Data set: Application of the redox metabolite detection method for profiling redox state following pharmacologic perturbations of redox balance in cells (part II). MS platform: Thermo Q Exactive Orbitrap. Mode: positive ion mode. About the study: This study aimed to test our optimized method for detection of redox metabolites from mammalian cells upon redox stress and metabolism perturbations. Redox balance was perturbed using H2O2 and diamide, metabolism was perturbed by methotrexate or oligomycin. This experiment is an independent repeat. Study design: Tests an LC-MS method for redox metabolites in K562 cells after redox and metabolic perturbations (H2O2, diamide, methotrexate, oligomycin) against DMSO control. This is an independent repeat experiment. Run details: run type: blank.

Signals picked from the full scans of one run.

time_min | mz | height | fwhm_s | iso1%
3.85 | 273.253 | 7.2e4 | 348 | -
3.85 | 456.306 | 4.4e4 | 22 | -
3.88 | 261.242 | 5.5e4 | 463 | -
3.88 | 152.118 | 4.5e4 | 70 | -
3.92 | 225.196 | 5.0e4 | 31 | -
3.96 | 143.106 | 4.5e4 | 46 | -
3.99 | 253.179 | 4.7e4 | 37 | -
3.99 | 257.152 | 4.5e4 | 9 | -
4.03 | 74.096 | 1.5e7 | 15 | -
4.03 | 124.087 | 4.2e6 | 33 | -
4.03 | 157.170 | 3.8e5 | 61 | -
4.03 | 440.942 | 4.4e4 | 11 | -
4.06 | 365.206 | 4.7e4 | 39 | -
4.06 | 289.273 | 4.7e4 | 46 | -
4.06 | 344.315 | 4.7e4 | 33 | -
4.06 | 177.091 | 4.6e4 | 17 | -
4.06 | 155.118 | 4.4e4 | 232 | -
4.06 | 297.242 | 4.4e4 | 46 | -
4.14 | 75.100 | 6.3e5 | 103 | -
4.14 | 429.278 | 6.0e4 | 195 | -
4.14 | 304.175 | 4.4e4 | 15 | -
4.21 | 242.222 | 9.6e4 | 52 | -
4.21 | 74.094 | 9.4e4 | 28 | -
4.21 | 98.984 | 4.8e4 | 206 | -
4.21 | 140.082 | 4.4e4 | 79 | -
4.25 | 130.159 | 2.1e6 | 44 | -
4.25 | 336.325 | 6.2e4 | 452 | -
4.25 | 284.205 | 5.9e4 | 37 | -
4.25 | 158.173 | 5.2e4 | 17 | -
4.28 | 89.060 | 5.0e4 | 352 | -
4.32 | 357.282 | 4.9e4 | 118 | -
4.32 | 156.138 | 4.7e4 | 87 | -
4.36 | 432.237 | 4.8e4 | 111 | -
4.39 | 342.299 | 6.4e4 | 192 | -
4.43 | 415.041 | 5.4e4 | 92 | -
4.46 | 204.087 | 4.8e4 | 50 | -
4.54 | 209.153 | 6.8e4 | 439 | -
4.54 | 256.175 | 6.7e4 | 282 | -
4.54 | 211.169 | 5.8e4 | 212 | -
4.54 | 171.099 | 5.0e4 | 63 | -
4.54 | 153.091 | 4.9e4 | 63 | -
4.57 | 74.096 | 1.2e7 | 17 | -
4.57 | 736.541 | 6.6e4 | 22 | -
4.57 | 268.103 | 5.7e4 | 197 | -
4.57 | 546.399 | 5.1e4 | 22 | -
4.68 | 128.107 | 4.8e4 | 61 | -
4.72 | 74.096 | 9.8e6 | 13 | -
4.72 | 216.979 | 5.3e4 | 214 | -
4.72 | 149.013 | 4.4e4 | 31 | -
4.76 | 144.982 | 6.3e5 | 434 | -
4.76 | 502.373 | 4.7e4 | 50 | -
4.76 | 415.042 | 4.4e4 | 44 | -
4.79 | 143.106 | 5.0e4 | 24 | -
4.79 | 250.188 | 4.8e4 | 35 | -
4.79 | 141.091 | 4.7e4 | 175 | -
4.79 | 215.157 | 4.5e4 | 39 | -
4.79 | 193.158 | 4.5e4 | 94 | -
4.83 | 103.955 | 6.0e4 | 352 | -
4.83 | 212.164 | 5.7e4 | 103 | -
4.94 | 272.258 | 5.0e4 | 240 | -
4.94 | 230.175 | 4.9e4 | 251 | -
4.94 | 153.091 | 4.9e4 | 230 | -
4.97 | 130.159 | 2.1e6 | 24 | -
4.97 | 284.205 | 4.8e4 | 26 | -
4.97 | 225.196 | 4.5e4 | 61 | -
5.05 | 74.096 | 9.3e6 | 13 | -
5.08 | 212.106 | 5.8e4 | 177 | -
5.08 | 158.986 | 5.1e4 | 11 | -
5.08 | 112.087 | 4.9e4 | 103 | -
5.08 | 101.060 | 4.4e4 | 55 | -
5.08 | 352.320 | 4.4e4 | 11 | -
5.08 | 142.086 | 4.4e4 | 282 | -
5.12 | 270.908 | 4.8e4 | 101 | -
5.16 | 708.512 | 6.5e4 | 149 | 47
5.16 | 177.091 | 4.5e4 | 48 | -
5.19 | 125.096 | 4.5e4 | 101 | -
5.27 | 74.096 | 8.8e6 | 17 | -
5.27 | 130.159 | 1.9e6 | 39 | -
5.27 | 290.268 | 6.4e4 | 107 | -
5.27 | 663.451 | 4.5e4 | 72 | -
5.38 | 198.112 | 4.9e4 | 133 | -
5.41 | 212.106 | 5.9e4 | 37 | -
5.41 | 253.179 | 4.9e4 | 326 | -
5.49 | 146.980 | 3.0e5 | 550 | -
5.52 | 74.096 | 7.6e6 | 9 | -
5.59 | 74.098 | 5.7e4 | 24 | -
5.59 | 143.106 | 4.4e4 | 35 | -
5.63 | 257.152 | 5.0e4 | 42 | -
5.67 | 74.096 | 7.0e6 | 13 | -
5.67 | 75.093 | 4.4e4 | 46 | -
5.74 | 357.282 | 4.9e4 | 39 | -
5.78 | 74.096 | 6.8e6 | 9 | -
5.78 | 212.084 | 4.8e4 | 28 | -
5.81 | 171.099 | 5.5e4 | 157 | -
5.85 | 74.096 | 5.8e6 | 9 | -
5.89 | 235.080 | 5.8e4 | 389 | -
5.89 | 352.320 | 5.1e4 | 46 | -
5.89 | 182.165 | 4.6e4 | 85 | -
5.89 | 250.188 | 4.5e4 | 118 | -
5.92 | 74.096 | 6.8e6 | 9 | -
5.96 | 171.113 | 1.8e6 | 33 | -
5.96 | 492.404 | 5.9e4 | 107 | -
5.96 | 244.118 | 4.6e4 | 28 | -
6.00 | 212.164 | 5.0e4 | 166 | -
6.07 | 74.096 | 7.1e6 | 11 | -
6.07 | 214.180 | 4.5e4 | 94 | -
6.14 | 130.159 | 2.0e6 | 33 | -
6.14 | 128.953 | 9.5e5 | 262 | -
6.14 | 121.039 | 7.3e4 | 217 | -
6.14 | 415.042 | 6.2e4 | 131 | -
6.14 | 74.094 | 5.1e4 | 74 | -
6.14 | 212.084 | 4.9e4 | 31 | -
6.14 | 570.456 | 4.7e4 | 59 | -
6.14 | 124.041 | 4.7e4 | 33 | -
6.14 | 304.175 | 4.5e4 | 35 | -
6.18 | 257.152 | 4.6e4 | 15 | -
6.21 | 265.179 | 5.8e4 | 315 | -
6.21 | 74.098 | 5.7e4 | 20 | -
6.21 | 156.138 | 4.6e4 | 50 | -
6.21 | 310.310 | 4.6e4 | 278 | -
6.25 | 74.096 | 6.3e6 | 22 | -
6.25 | 144.927 | 1.2e5 | 619 | -
6.25 | 362.022 | 6.5e4 | 203 | -
6.29 | 256.058 | 4.8e4 | 166 | -
6.32 | 166.975 | 9.5e4 | 278 | -
6.40 | 225.196 | 4.8e4 | 72 | -
6.40 | 465.376 | 4.6e4 | 125 | -
6.43 | 270.217 | 8.1e4 | 101 | -
6.51 | 256.263 | 4.5e4 | 22 | -
6.54 | 212.105 | 5.9e4 | 22 | -
6.54 | 365.206 | 5.2e4 | 267 | -
6.54 | 170.165 | 4.9e4 | 90 | -
6.54 | 257.149 | 4.7e4 | 9 | -
6.54 | 357.282 | 4.4e4 | 55 | -
6.58 | 177.054 | 4.4e4 | 162 | -
6.62 | 296.051 | 8.5e4 | 348 | -
6.65 | 124.087 | 2.4e6 | 63 | -
6.65 | 383.217 | 6.2e4 | 332 | -
6.69 | 250.050 | 6.1e4 | 273 | -
6.69 | 193.158 | 4.9e4 | 129 | -
6.80 | 128.953 | 9.9e5 | 39 | -
6.80 | 212.032 | 1.1e5 | 413 | -
6.80 | 257.152 | 6.3e4 | 37 | -
6.80 | 447.346 | 5.1e4 | 85 | -
6.80 | 139.112 | 4.7e4 | 120 | -
6.83 | 74.096 | 5.7e6 | 24 | -
6.83 | 212.105 | 7.1e4 | 15 | -
6.83 | 459.415 | 4.6e4 | 15 | -
6.87 | 130.159 | 2.0e6 | 35 | -
6.91 | 140.082 | 4.7e4 | 68 | -
6.98 | 124.041 | 4.6e4 | 11 | -
7.02 | 129.138 | 7.5e5 | 94 | -
7.02 | 252.025 | 5.8e4 | 182 | -
7.05 | 212.105 | 6.9e4 | 15 | -
7.05 | 86.060 | 6.9e4 | 444 | -
7.09 | 128.953 | 1.1e6 | 17 | -
7.09 | 115.123 | 2.5e5 | 81 | -
7.09 | 234.917 | 2.0e5 | 326 | -
7.09 | 274.910 | 1.1e5 | 300 | -
7.09 | 154.086 | 5.3e4 | 286 | -
7.13 | 101.107 | 4.5e4 | 61 | -
7.20 | 141.091 | 4.8e4 | 201 | -
7.24 | 212.084 | 6.3e4 | 77 | -
7.24 | 257.152 | 5.4e4 | 15 | -
7.34 | 200.164 | 5.2e4 | 341 | -
7.38 | 128.953 | 1.0e6 | 15 | -
7.38 | 340.881 | 5.4e4 | 118 | -
7.42 | 139.050 | 1.2e5 | 345 | -
7.42 | 434.334 | 5.6e4 | 315 | -
7.45 | 153.050 | 5.0e4 | 234 | -
7.53 | 74.096 | 4.7e6 | 22 | -
7.53 | 149.059 | 4.7e4 | 597 | -
7.53 | 447.346 | 4.6e4 | 319 | -
7.53 | 250.188 | 4.4e4 | 59 | -
7.56 | 130.159 | 1.9e6 | 33 | -
7.56 | 129.138 | 1.1e6 | 42 | -
7.56 | 213.094 | 4.8e4 | 254 | -
7.56 | 257.151 | 4.7e4 | 17 | -
7.56 | 708.511 | 4.5e4 | 52 | -
7.60 | 124.041 | 5.4e4 | 28 | -
7.60 | 312.227 | 5.1e4 | 17 | -
7.67 | 146.159 | 4.6e4 | 39 | -
7.71 | 212.105 | 6.7e4 | 11 | -
7.75 | 244.117 | 5.4e4 | 133 | -
7.78 | 146.159 | 4.5e4 | 13 | -
7.82 | 257.152 | 4.8e4 | 13 | -
7.89 | 212.083 | 5.8e4 | 17 | -
7.93 | 74.096 | 4.3e6 | 28 | -
7.93 | 124.087 | 1.5e6 | 57 | -
7.93 | 212.105 | 6.7e4 | 13 | -
7.96 | 415.042 | 4.5e4 | 15 | -
8.00 | 292.907 | 8.6e4 | 313 | -
8.00 | 154.134 | 6.8e4 | 129 | -
8.00 | 380.020 | 4.7e4 | 35 | -
8.04 | 130.159 | 1.7e6 | 39 | -
8.04 | 257.152 | 6.1e4 | 42 | -
8.04 | 186.160 | 6.1e4 | 98 | -
8.04 | 663.452 | 4.4e4 | 131 | -
8.07 | 291.639 | 5.2e4 | 44 | -
8.11 | 204.087 | 5.0e4 | 83 | -
8.15 | 212.105 | 7.4e4 | 17 | -
8.15 | 101.107 | 7.3e4 | 94 | -
8.15 | 471.104 | 4.8e4 | 79 | -
8.26 | 168.147 | 8.8e4 | 385 | -
8.29 | 74.096 | 3.4e6 | 7 | -
8.29 | 171.112 | 1.5e6 | 15 | -
8.29 | 268.103 | 5.1e4 | 111 | -
8.33 | 344.227 | 4.5e4 | 76 | -
8.36 | 207.159 | 4.8e4 | 50 | -
8.36 | 684.200 | 4.7e4 | 293 | 49
8.40 | 124.041 | 7.4e4 | 22 | -
8.40 | 252.144 | 4.4e4 | 44 | -
8.44 | 74.096 | 3.5e6 | 15 | -
8.44 | 275.090 | 6.5e4 | 282 | -
8.44 | 290.034 | 4.5e4 | 96 | -
8.47 | 146.159 | 5.8e4 | 37 | -
8.47 | 146.171 | 5.5e4 | 24 | -
8.51 | 125.096 | 4.7e4 | 291 | -
8.55 | 171.112 | 1.4e6 | 295 | -
8.58 | 74.096 | 3.9e6 | 11 | -
8.58 | 130.159 | 1.6e6 | 11 | -
8.58 | 383.399 | 2.3e5 | 494 | 28
8.58 | 146.159 | 6.5e4 | 9 | -
8.58 | 183.160 | 5.9e4 | 122 | -
8.58 | 611.183 | 5.5e4 | 444 | -
8.58 | 230.174 | 4.6e4 | 155 | -
8.58 | 432.386 | 4.4e4 | 42 | -
8.62 | 198.112 | 4.6e4 | 13 | -
8.62 | 187.944 | 4.5e4 | 37 | -
8.62 | 128.070 | 4.5e4 | 9 | -
8.66 | 146.171 | 6.4e4 | 13 | -
8.66 | 308.885 | 5.7e4 | 289 | -
8.69 | 708.511 | 4.4e4 | 46 | -
8.80 | 74.096 | 3.4e6 | 9 | -
8.80 | 124.087 | 1.2e6 | 20 | -
8.80 | 146.159 | 6.6e4 | 24 | -
8.80 | 212.105 | 6.1e4 | 9 | -
8.84 | 178.986 | 4.8e4 | 20 | -
8.87 | 128.953 | 1.0e6 | 20 | -
8.91 | 119.085 | 1.1e5 | 35 | -
8.91 | 232.979 | 7.2e4 | 144 | -
8.91 | 274.056 | 6.9e4 | 214 | -
8.91 | 212.105 | 5.8e4 | 11 | -
8.91 | 155.118 | 4.6e4 | 70 | -
8.91 | 170.117 | 4.5e4 | 160 | -
8.95 | 146.171 | 6.1e4 | 22 | -
8.98 | 358.879 | 4.9e4 | 136 | -
9.02 | 74.096 | 3.2e6 | 9 | -
9.02 | 146.159 | 6.8e4 | 15 | -
9.06 | 98.984 | 4.7e4 | 107 | -
9.13 | 124.087 | 1.2e6 | 11 | -
9.17 | 128.953 | 9.3e5 | 48 | -
9.24 | 146.171 | 7.0e4 | 31 | -
9.24 | 146.159 | 6.5e4 | 26 | -
9.35 | 620.435 | 5.3e4 | 85 | -
9.38 | 210.997 | 1.3e5 | 142 | -
9.38 | 119.085 | 1.1e5 | 68 | -
9.38 | 261.120 | 4.5e4 | 81 | -
9.38 | 270.022 | 4.5e4 | 92 | -
9.53 | 74.096 | 3.4e6 | 9 | -
9.53 | 131.118 | 8.2e4 | 138 | -
9.57 | 149.023 | 6.8e5 | 344 | 10
9.57 | 146.159 | 8.0e4 | 22 | -
9.57 | 170.128 | 6.0e4 | 170 | -
9.60 | 129.138 | 1.6e6 | 304 | 8
9.60 | 272.971 | 4.6e4 | 31 | -
9.64 | 167.034 | 5.5e4 | 127 | -
9.64 | 364.135 | 4.7e4 | 50 | -
9.64 | 212.086 | 4.4e4 | 9 | -
9.71 | 146.165 | 1.3e7 | 313 | -
9.71 | 158.165 | 4.1e5 | 374 | -
9.71 | 285.199 | 5.8e4 | 190 | -
9.71 | 184.073 | 5.4e4 | 26 | -
9.75 | 74.096 | 4.0e6 | 22 | -
9.75 | 212.084 | 5.2e4 | 133 | -
9.75 | 268.103 | 4.7e4 | 77 | -
9.75 | 250.188 | 4.6e4 | 109 | -
9.75 | 106.086 | 4.6e4 | 181 | -
9.75 | 89.107 | 4.5e4 | 70 | -
9.75 | 200.164 | 4.4e4 | 52 | -
9.82 | 128.953 | 8.5e5 | 13 | -
9.89 | 164.067 | 1.9e5 | 442 | -
9.89 | 122.006 | 1.5e5 | 527 | -
9.89 | 260.911 | 1.3e5 | 409 | -
9.89 | 310.309 | 4.9e4 | 129 | -
9.97 | 124.041 | 8.3e4 | 15 | -
9.97 | 146.170 | 6.5e4 | 17 | -
10.00 | 82.014 | 2.3e5 | 611 | -
10.00 | 125.038 | 1.1e5 | 352 | -
10.04 | 146.159 | 7.2e4 | 17 | -
10.04 | 146.171 | 6.8e4 | 17 | -
10.04 | 212.105 | 4.8e4 | 17 | -
10.04 | 532.438 | 4.7e4 | 74 | -
10.08 | 225.020 | 5.5e4 | 182 | -
10.19 | 141.051 | 1.1e5 | 444 | -
10.26 | 123.040 | 7.0e5 | 562 | 11
10.26 | 244.934 | 9.6e4 | 212 | -
10.26 | 100.024 | 8.1e4 | 354 | -
10.29 | 74.096 | 3.0e6 | 11 | -
10.29 | 261.945 | 6.0e4 | 225 | -
10.40 | 74.096 | 2.8e6 | 11 | -
10.44 | 124.087 | 9.9e5 | 37 | -
10.55 | 178.962 | 6.6e4 | 158 | -
10.55 | 300.904 | 5.6e4 | 166 | -
10.55 | 203.955 | 4.6e4 | 195 | -
10.59 | 236.953 | 4.4e4 | 120 | -
10.62 | 146.171 | 6.7e4 | 9 | -
10.62 | 114.955 | 5.7e4 | 462 | -
10.70 | 124.041 | 1.1e5 | 20 | -
10.70 | 181.031 | 8.4e4 | 306 | -
10.70 | 146.159 | 7.9e4 | 22 | -
10.70 | 284.926 | 6.2e4 | 245 | -
10.73 | 119.085 | 1.0e5 | 24 | -
10.77 | 154.948 | 1.2e5 | 440 | -
10.77 | 219.989 | 9.0e4 | 212 | -
10.77 | 155.982 | 7.8e4 | 372 | -
10.77 | 146.172 | 5.5e4 | 13 | -
10.88 | 220.919 | 1.6e5 | 444 | -
10.88 | 146.159 | 6.6e4 | 15 | -
10.91 | 146.171 | 6.5e4 | 13 | -
10.91 | 188.941 | 6.2e4 | 341 | -
11.17 | 212.105 | 4.4e4 | 18 | -
11.21 | 195.974 | 1.2e5 | 263 | -
11.21 | 197.008 | 8.0e4 | 385 | -
11.21 | 146.159 | 6.8e4 | 35 | -
11.32 | 119.085 | 1.2e5 | 44 | -
11.35 | 124.087 | 9.1e5 | 22 | -
11.35 | 198.112 | 4.5e4 | 127 | -
11.43 | 310.309 | 5.3e4 | 245 | -
11.46 | 212.084 | 4.6e4 | 26 | -
11.50 | 146.159 | 6.5e4 | 9 | -
11.57 | 576.409 | 4.9e4 | 134 | -
11.61 | 124.087 | 9.3e5 | 11 | -
11.61 | 139.018 | 8.7e4 | 501 | -
11.61 | 146.171 | 5.7e4 | 15 | -
11.61 | 207.159 | 4.5e4 | 162 | -
11.68 | 620.434 | 4.9e4 | 125 | -
11.79 | 119.085 | 9.6e4 | 13 | -
11.79 | 256.263 | 4.4e4 | 88 | -
11.83 | 124.087 | 8.8e5 | 26 | -
11.83 | 212.084 | 4.9e4 | 15 | -
11.86 | 146.159 | 6.5e4 | 18 | -
11.97 | 74.096 | 2.6e6 | 18 | -
12.01 | 119.085 | 9.8e4 | 9 | -
12.01 | 124.041 | 7.9e4 | 15 | -
12.01 | 212.105 | 4.5e4 | 15 | -
12.08 | 74.096 | 3.0e6 | 13 | -
12.08 | 164.920 | 1.5e5 | 33 | -
12.08 | 146.159 | 6.8e4 | 18 | -
12.12 | 224.979 | 1.3e5 | 20 | -
12.12 | 142.938 | 1.1e5 | 26 | -
12.12 | 202.997 | 7.8e4 | 26 | -
12.12 | 244.023 | 5.9e4 | 20 | -
12.16 | 222.911 | 7.5e4 | 26 | -
12.16 | 223.945 | 7.1e4 | 35 | -
12.16 | 204.913 | 5.7e4 | 33 | -
12.16 | 256.886 | 4.4e4 | 20 | -
12.19 | 119.085 | 1.0e5 | 13 | -
12.34 | 124.041 | 6.4e4 | 9 | -
12.37 | 212.105 | 5.0e4 | 9 | -
12.41 | 146.171 | 6.4e4 | 18 | -
12.52 | 74.096 | 2.6e6 | 20 | -
12.52 | 212.105 | 4.4e4 | 20 | -
12.56 | 146.159 | 6.8e4 | 15 | -
12.59 | 124.041 | 7.7e4 | 20 | -
12.63 | 212.084 | 5.1e4 | 90 | -
12.74 | 146.171 | 5.7e4 | 13 | -
12.78 | 124.087 | 7.7e5 | 37 | -
12.78 | 146.159 | 6.2e4 | 22 | -
12.85 | 146.171 | 5.7e4 | 20 | -
12.92 | 128.953 | 7.7e5 | 15 | -
12.92 | 119.085 | 1.0e5 | 31 | -
12.96 | 130.933 | 5.2e4 | 464 | -
13.00 | 212.105 | 4.7e4 | 11 | -
13.03 | 146.159 | 7.5e4 | 15 | -
13.07 | 220.133 | 7.1e4 | 462 | -
13.11 | 128.953 | 7.6e5 | 11 | -
13.11 | 124.041 | 5.9e4 | 7 | -
13.14 | 119.085 | 1.0e5 | 15 | -
13.14 | 193.133 | 4.7e4 | 160 | -
13.32 | 146.171 | 5.4e4 | 9 | -
13.36 | 124.041 | 6.0e4 | 26 | -
13.40 | 124.087 | 7.3e5 | 48 | -
13.51 | 447.346 | 4.9e4 | 158 | -
13.51 | 142.122 | 4.5e4 | 191 | -
13.54 | 124.041 | 5.8e4 | 15 | -
13.54 | 146.159 | 5.5e4 | 24 | -
13.54 | 448.362 | 5.5e4 | 46 | -
13.54 | 383.217 | 4.6e4 | 350 | -
13.58 | 119.085 | 9.4e4 | 26 | -
13.65 | 247.164 | 4.7e4 | 147 | -
13.65 | 261.945 | 4.5e4 | 147 | -
13.69 | 144.982 | 2.9e5 | 289 | -
13.73 | 128.953 | 7.7e5 | 48 | -
13.84 | 124.041 | 5.1e4 | 9 | -
13.87 | 198.112 | 4.8e4 | 81 | -
13.94 | 212.084 | 4.8e4 | 31 | -
13.98 | 124.041 | 6.0e4 | 15 | -
14.02 | 193.133 | 4.8e4 | 145 | -
14.02 | 146.171 | 4.6e4 | 13 | -
